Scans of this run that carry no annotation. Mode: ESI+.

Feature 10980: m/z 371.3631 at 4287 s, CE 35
M/Z|int
353.338|100.00
335.296|11.60
354.854|11.29
325.238|11.25
195.145|9.77
282.805|5.70
255.003|4.63
253.162|4.21
239.046|3.73
313.273|3.70
233.063|3.32
251.289|3.12
307.993|3.03
307.218|2.63
311.364|2.62
340.098|2.54
235.248|2.52
173.079|2.45
111.019|2.43
204.064|2.16
196.942|2.07
255.962|2.05

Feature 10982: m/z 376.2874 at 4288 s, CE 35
M/Z|int
358.192|100.00
359.096|90.04
341.176|71.83
326.951|31.03
169.173|20.56
122.973|18.98
335.074|18.96
344.285|16.77
332.173|14.64
361.094|14.34
345.159|13.98
199.202|13.83
209.162|12.19
270.808|10.00
126.936|9.52
165.071|9.48
239.044|9.47
277.199|9.09
293.209|8.09
207.209|8.07
318.118|8.03
236.282|6.70

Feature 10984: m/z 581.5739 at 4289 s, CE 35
M/Z|int
563.443|100.00
523.486|64.60
483.505|47.95
491.071|47.61
407.167|47.36
545.886|44.46
535.170|42.60
495.284|37.16
536.188|34.20
423.245|33.18
489.739|28.98
290.952|25.73
553.048|25.68
450.361|24.32
325.285|24.26
528.338|23.66
521.022|23.22
564.456|22.99
335.271|20.92
433.108|19.51
537.539|18.05
365.272|17.20

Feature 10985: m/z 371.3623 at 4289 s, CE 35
M/Z|int
296.314|100.00
353.195|7.14
325.165|1.33

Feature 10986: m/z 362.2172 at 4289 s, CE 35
M/Z|int
344.257|100.00
158.824|17.82
345.152|15.55
343.362|13.28
305.138|12.94
326.347|12.84
316.351|12.34
309.277|9.31
288.288|8.98
203.100|7.70
299.283|7.64
281.905|6.18
253.823|6.06
318.363|5.65
330.990|5.40
320.210|4.73
233.059|4.48
271.101|4.41
286.698|4.41
313.373|4.41
156.915|4.40
293.125|4.40

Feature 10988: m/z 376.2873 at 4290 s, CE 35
M/Z|int
358.165|100.00
341.198|95.90
359.267|56.98
289.186|30.27
113.123|23.55
301.166|23.41
184.932|15.32
249.897|14.40
330.266|14.39
195.061|14.16
217.165|11.87
348.331|10.27
311.223|9.74
129.129|8.48
267.261|8.11
293.020|8.09
223.177|7.70
291.893|6.98
136.836|6.88
300.157|6.88
213.093|6.86
263.096|6.40

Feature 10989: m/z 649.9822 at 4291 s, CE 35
M/Z|int
402.211|100.00
564.972|98.24
631.294|97.02
361.109|87.60
321.057|79.39
609.017|76.51
493.268|67.53
561.062|64.40
399.490|59.28
429.175|57.03
211.899|56.98
547.675|55.71
391.464|53.03
441.135|51.07
293.035|49.24
418.318|47.78
406.444|45.87
535.394|42.46
434.245|40.23
575.379|40.11
338.690|38.35
594.300|38.31

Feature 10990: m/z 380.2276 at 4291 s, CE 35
M/Z|int
362.369|100.00
363.328|43.09
344.252|13.65
295.003|12.33
137.087|11.04
235.227|10.19
250.271|10.17
320.242|9.47
321.278|8.33
323.368|8.28
266.091|8.06
322.119|7.96
338.258|7.95
337.250|7.73
199.103|7.72
184.024|6.09
203.111|5.82
247.251|4.73
302.845|4.19
226.225|3.91
237.252|3.66
209.151|3.36

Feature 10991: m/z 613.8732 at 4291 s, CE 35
M/Z|int
595.302|100.00
553.503|55.37
399.089|39.38
253.063|38.13
578.148|36.04
440.143|35.94
323.119|34.59
267.179|32.67
351.159|31.96
483.414|31.71
596.139|31.35
451.134|29.83
539.412|29.64
309.374|26.66
178.933|26.54
495.547|26.34
328.184|26.07
497.056|25.10
426.251|24.55
526.838|23.80
441.406|23.39
579.540|18.33

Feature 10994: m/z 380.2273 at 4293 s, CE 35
M/Z|int
362.240|100.00
363.242|43.68
324.026|7.50
251.121|6.93
335.336|6.40
177.222|6.03
130.997|5.51
226.932|5.50
303.158|4.91
320.349|4.59
364.426|4.32
354.973|3.74
268.240|3.60
255.969|3.59
323.192|3.59
238.909|3.25
354.353|3.22
309.844|3.04
262.097|3.03
219.046|2.99
316.349|2.85
266.111|2.85

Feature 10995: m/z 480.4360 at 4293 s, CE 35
M/Z|int
462.395|100.00
463.180|47.22
445.229|25.71
441.924|19.53
420.324|16.54
438.862|12.72
266.803|12.62
190.070|12.42
263.141|11.92
165.108|11.57
435.291|11.51
400.436|11.24
213.016|10.79
464.050|9.60
367.874|9.57
309.323|9.35
154.849|8.27
308.375|7.92
242.930|7.70
251.018|6.83
362.929|6.76
436.223|6.48

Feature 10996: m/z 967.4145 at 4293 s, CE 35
M/Z|int
931.362|100.00
823.672|48.90
773.252|42.50
949.161|26.56

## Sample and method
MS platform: LTQ-FT (Thermo Fisher Scientific)
This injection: a blank or control run
Study: LC-MS analysis of parsley
